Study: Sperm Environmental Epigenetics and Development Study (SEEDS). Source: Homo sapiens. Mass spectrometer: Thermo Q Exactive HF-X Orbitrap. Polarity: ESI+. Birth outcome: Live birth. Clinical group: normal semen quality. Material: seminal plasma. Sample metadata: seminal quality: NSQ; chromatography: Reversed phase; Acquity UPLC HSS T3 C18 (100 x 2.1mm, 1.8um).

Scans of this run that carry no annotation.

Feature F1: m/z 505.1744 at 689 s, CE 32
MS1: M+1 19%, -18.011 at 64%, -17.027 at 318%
* 80.947 -> 22,
* 441.159 -> 71,
* 459.164 -> 100

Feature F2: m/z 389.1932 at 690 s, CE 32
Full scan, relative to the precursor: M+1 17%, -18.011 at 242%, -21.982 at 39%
* 319.121 -> 31,
* 357.202 -> 65,
* 371.151 -> 100

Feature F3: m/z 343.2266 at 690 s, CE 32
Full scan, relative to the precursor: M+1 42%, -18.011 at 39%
* 81.070 -> 11,
* 93.070 -> 24,
* 105.070 -> 12,
* 107.086 -> 11,
* 119.086 -> 16,
* 143.086 -> 13,
* 145.102 -> 11,
* 159.082 -> 13,
* 159.118 -> 19,
* 169.101 -> 13,
* 171.116 -> 12,
* 183.117 -> 12,
* 185.132 -> 12,
* 201.129 -> 19,
* 297.876 -> 19,
* 307.206 -> 15,
* 315.886 -> 19,
* 325.217 -> 100

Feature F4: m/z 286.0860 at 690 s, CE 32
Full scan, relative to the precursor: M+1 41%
* 55.935 -> 32,
* 71.930 -> 26,
* 72.937 -> 36,
* 84.960 -> 35,
* 90.948 -> 14,
* 99.044 -> 23,
* 102.949 -> 24,
* 105.934 -> 11,
* 128.964 -> 25,
* 144.957 -> 14,
* 197.892 -> 14,
* 218.869 -> 16,
* 240.869 -> 14,
* 242.068 -> 13,
* 254.072 -> 35,
* 272.079 -> 100,
* 273.079 -> 21,
* 286.089 -> 44

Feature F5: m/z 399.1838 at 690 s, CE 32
* 78.177 -> 50,
* 85.415 -> 45,
* 99.546 -> 43,
* 99.589 -> 42,
* 203.215 -> 44,
* 381.194 -> 100

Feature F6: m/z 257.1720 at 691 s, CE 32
* 80.948 -> 5,
* 84.960 -> 18,
* 164.900 -> 3,
* 182.909 -> 3,
* 186.937 -> 3,
* 196.922 -> 3,
* 197.920 -> 3,
* 200.921 -> 5,
* 210.949 -> 8,
* 212.931 -> 3,
* 214.934 -> 4,
* 216.914 -> 8,
* 224.919 -> 9,
* 225.137 -> 5,
* 239.094 -> 8,
* 239.148 -> 5,
* 242.930 -> 44,
* 257.172 -> 100

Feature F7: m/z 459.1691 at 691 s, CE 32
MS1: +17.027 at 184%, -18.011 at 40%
* 212.220 -> 25,
* 244.855 -> 22,
* 397.155 -> 29,
* 441.157 -> 100,
* 459.167 -> 81

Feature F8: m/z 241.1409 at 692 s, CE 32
* 55.935 -> 9,
* 84.960 -> 16,
* 99.081 -> 8,
* 105.033 -> 22,
* 182.942 -> 14,
* 183.913 -> 100,
* 185.928 -> 10,
* 201.922 -> 30,
* 208.987 -> 10,
* 209.117 -> 21,
* 223.131 -> 7,
* 226.922 -> 8,
* 227.024 -> 18,
* 227.130 -> 15,
* 227.937 -> 34,
* 229.002 -> 21,
* 229.919 -> 10,
* 241.139 -> 11

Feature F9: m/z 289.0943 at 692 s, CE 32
* 84.960 -> 34,
* 105.070 -> 14,
* 116.986 -> 16,
* 131.086 -> 18,
* 158.995 -> 19,
* 159.082 -> 12,
* 173.012 -> 30,
* 173.095 -> 14,
* 174.992 -> 16,
* 189.006 -> 21,
* 216.873 -> 15,
* 229.159 -> 23,
* 242.929 -> 19,
* 243.173 -> 17,
* 247.170 -> 26,
* 257.115 -> 100,
* 275.077 -> 89,
* 282.222 -> 12

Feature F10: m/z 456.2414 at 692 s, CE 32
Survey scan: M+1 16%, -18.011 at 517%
* 129.931 -> 44,
* 203.882 -> 100,
* 302.813 -> 54,
* 410.267 -> 65,
* 411.863 -> 54

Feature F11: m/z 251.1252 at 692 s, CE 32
* 59.049 -> 12,
* 80.948 -> 26,
* 84.960 -> 31,
* 98.985 -> 31,
* 145.017 -> 16,
* 161.012 -> 41,
* 173.010 -> 65,
* 188.970 -> 72,
* 206.980 -> 100,
* 218.981 -> 37,
* 219.057 -> 20,
* 221.001 -> 18,
* 236.990 -> 60

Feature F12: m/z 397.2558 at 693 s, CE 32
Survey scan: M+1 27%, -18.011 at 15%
* 80.948 -> 1,
* 91.055 -> 1,
* 305.206 -> 2,
* 379.254 -> 4,
* 397.261 -> 100

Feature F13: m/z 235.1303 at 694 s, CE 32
* 84.960 -> 30,
* 106.964 -> 9,
* 110.071 -> 8,
* 113.060 -> 14,
* 140.897 -> 10,
* 161.097 -> 9,
* 163.029 -> 19,
* 188.971 -> 17,
* 189.044 -> 25,
* 203.053 -> 11,
* 206.926 -> 13,
* 207.054 -> 29,
* 217.122 -> 18,
* 220.984 -> 11,
* 235.130 -> 100

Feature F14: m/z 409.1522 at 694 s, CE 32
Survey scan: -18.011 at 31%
* 132.995 -> 37,
* 187.006 -> 68,
* 192.996 -> 37,
* 205.015 -> 45,
* 265.052 -> 55,
* 321.135 -> 80,
* 391.127 -> 100

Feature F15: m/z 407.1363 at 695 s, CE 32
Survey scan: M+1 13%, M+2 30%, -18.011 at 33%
* 131.001 -> 24,
* 140.985 -> 14,
* 157.015 -> 11,
* 170.995 -> 10,
* 174.990 -> 10,
* 183.033 -> 12,
* 184.004 -> 14,
* 185.011 -> 85,
* 189.006 -> 18,
* 203.021 -> 46,
* 241.038 -> 10,
* 263.056 -> 31,
* 301.148 -> 11,
* 347.082 -> 11,
* 370.209 -> 19,
* 371.143 -> 32,
* 375.184 -> 10,
* 389.138 -> 100

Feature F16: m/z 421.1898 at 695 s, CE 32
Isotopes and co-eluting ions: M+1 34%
* 165.023 -> 4,
* 183.032 -> 6,
* 193.017 -> 3,
* 199.029 -> 3,
* 211.030 -> 5,
* 221.046 -> 5,
* 239.057 -> 6,
* 245.085 -> 6,
* 247.062 -> 4,
* 263.096 -> 3,
* 265.074 -> 9,
* 283.084 -> 6,
* 301.148 -> 15,
* 319.157 -> 3,
* 353.141 -> 8,
* 371.153 -> 51,
* 389.163 -> 100,
* 407.176 -> 14

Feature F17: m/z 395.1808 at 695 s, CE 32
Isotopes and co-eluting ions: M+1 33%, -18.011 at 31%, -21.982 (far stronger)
* 171.035 -> 4,
* 172.045 -> 3,
* 297.099 -> 3,
* 337.177 -> 9,
* 355.186 -> 7,
* 359.158 -> 16,
* 377.169 -> 100,
* 377.324 -> 3

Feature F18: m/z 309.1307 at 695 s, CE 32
* 190.872 -> 1,
* 208.883 -> 2,
* 236.877 -> 1,
* 262.893 -> 1,
* 309.130 -> 100

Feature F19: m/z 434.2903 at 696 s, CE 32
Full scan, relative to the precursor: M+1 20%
* 162.127 -> 10,
* 288.199 -> 8,
* 334.202 -> 24,
* 389.163 -> 10,
* 416.154 -> 9,
* 434.294 -> 100

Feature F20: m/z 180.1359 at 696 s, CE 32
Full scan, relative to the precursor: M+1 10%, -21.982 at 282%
* 81.918 -> 5,
* 84.960 -> 100,
* 88.953 -> 6,
* 100.952 -> 9,
* 116.985 -> 17,
* 148.853 -> 5,
* 163.038 -> 6,
* 180.136 -> 28

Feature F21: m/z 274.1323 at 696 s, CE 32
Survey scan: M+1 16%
* 70.980 -> 2,
* 84.960 -> 62,
* 102.970 -> 3,
* 182.941 -> 4,
* 183.912 -> 7,
* 185.153 -> 4,
* 201.924 -> 2,
* 202.870 -> 2,
* 219.873 -> 3,
* 221.882 -> 4,
* 227.975 -> 6,
* 242.106 -> 41,
* 245.985 -> 2,
* 260.052 -> 3,
* 260.117 -> 100,
* 260.164 -> 2,
* 260.211 -> 2,
* 274.132 -> 6

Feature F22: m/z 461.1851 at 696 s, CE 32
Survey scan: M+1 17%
* 56.965 -> 3,
* 84.081 -> 2,
* 185.048 -> 2,
* 189.006 -> 4,
* 315.093 -> 2,
* 325.114 -> 2,
* 357.135 -> 3,
* 381.174 -> 11,
* 397.173 -> 4,
* 399.185 -> 41,
* 401.126 -> 4,
* 415.153 -> 4,
* 417.198 -> 11,
* 425.162 -> 15,
* 443.174 -> 100,
* 461.179 -> 38

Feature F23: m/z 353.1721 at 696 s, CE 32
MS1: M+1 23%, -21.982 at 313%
* 220.859 -> 4,
* 283.130 -> 13,
* 317.208 -> 6,
* 335.233 -> 5,
* 338.916 -> 4,
* 353.169 -> 100

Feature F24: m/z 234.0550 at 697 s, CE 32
* 71.929 -> 17,
* 72.937 -> 25,
* 84.960 -> 29,
* 90.948 -> 24,
* 102.948 -> 13,
* 121.953 -> 15,
* 128.964 -> 14,
* 145.050 -> 100,
* 165.991 -> 16,
* 173.048 -> 25,
* 174.051 -> 41,
* 202.048 -> 86,
* 206.015 -> 18,
* 220.034 -> 22

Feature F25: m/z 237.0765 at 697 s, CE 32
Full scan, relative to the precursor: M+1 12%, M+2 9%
* 73.047 -> 14,
* 84.960 -> 13,
* 91.056 -> 8,
* 159.013 -> 8,
* 196.920 -> 9,
* 197.927 -> 13,
* 208.070 -> 23,
* 223.940 -> 9,
* 224.064 -> 100

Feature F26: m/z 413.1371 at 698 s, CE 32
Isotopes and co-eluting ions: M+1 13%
* 142.913 -> 2,
* 142.939 -> 100,
* 301.142 -> 6,
* 303.167 -> 3,
* 321.173 -> 7,
* 339.191 -> 2,
* 395.210 -> 4

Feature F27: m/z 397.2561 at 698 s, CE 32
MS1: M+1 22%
* 267.133 -> 1,
* 337.135 -> 2,
* 347.153 -> 2,
* 365.161 -> 5,
* 379.256 -> 1,
* 383.172 -> 5,
* 397.260 -> 100

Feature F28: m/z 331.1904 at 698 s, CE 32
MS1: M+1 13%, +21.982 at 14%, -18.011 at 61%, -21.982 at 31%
* 117.070 -> 9,
* 145.064 -> 8,
* 157.101 -> 13,
* 159.080 -> 20,
* 171.080 -> 13,
* 173.096 -> 9,
* 185.096 -> 8,
* 195.117 -> 10,
* 199.112 -> 10,
* 217.119 -> 7,
* 219.116 -> 9,
* 229.121 -> 12,
* 237.127 -> 16,
* 255.137 -> 8,
* 271.168 -> 7,
* 277.157 -> 8,
* 295.168 -> 21,
* 313.180 -> 100

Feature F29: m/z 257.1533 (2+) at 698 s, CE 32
* 55.054 -> 15,
* 60.081 -> 17,
* 69.070 -> 14,
* 81.070 -> 18,
* 84.960 -> 31,
* 85.029 -> 66,
* 88.039 -> 27,
* 95.086 -> 23,
* 147.588 -> 35,
* 154.597 -> 33,
* 161.604 -> 27,
* 162.112 -> 54,
* 168.612 -> 24,
* 175.619 -> 15,
* 224.920 -> 24,
* 227.451 -> 14,
* 242.929 -> 100,
* 426.272 -> 14

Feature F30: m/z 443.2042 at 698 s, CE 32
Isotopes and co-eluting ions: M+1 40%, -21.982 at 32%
* 131.085 -> 3,
* 302.225 -> 4,
* 303.226 -> 3,
* 304.233 -> 5,
* 381.289 -> 3,
* 399.187 -> 7,
* 411.203 -> 4,
* 425.195 -> 9,
* 443.200 -> 100
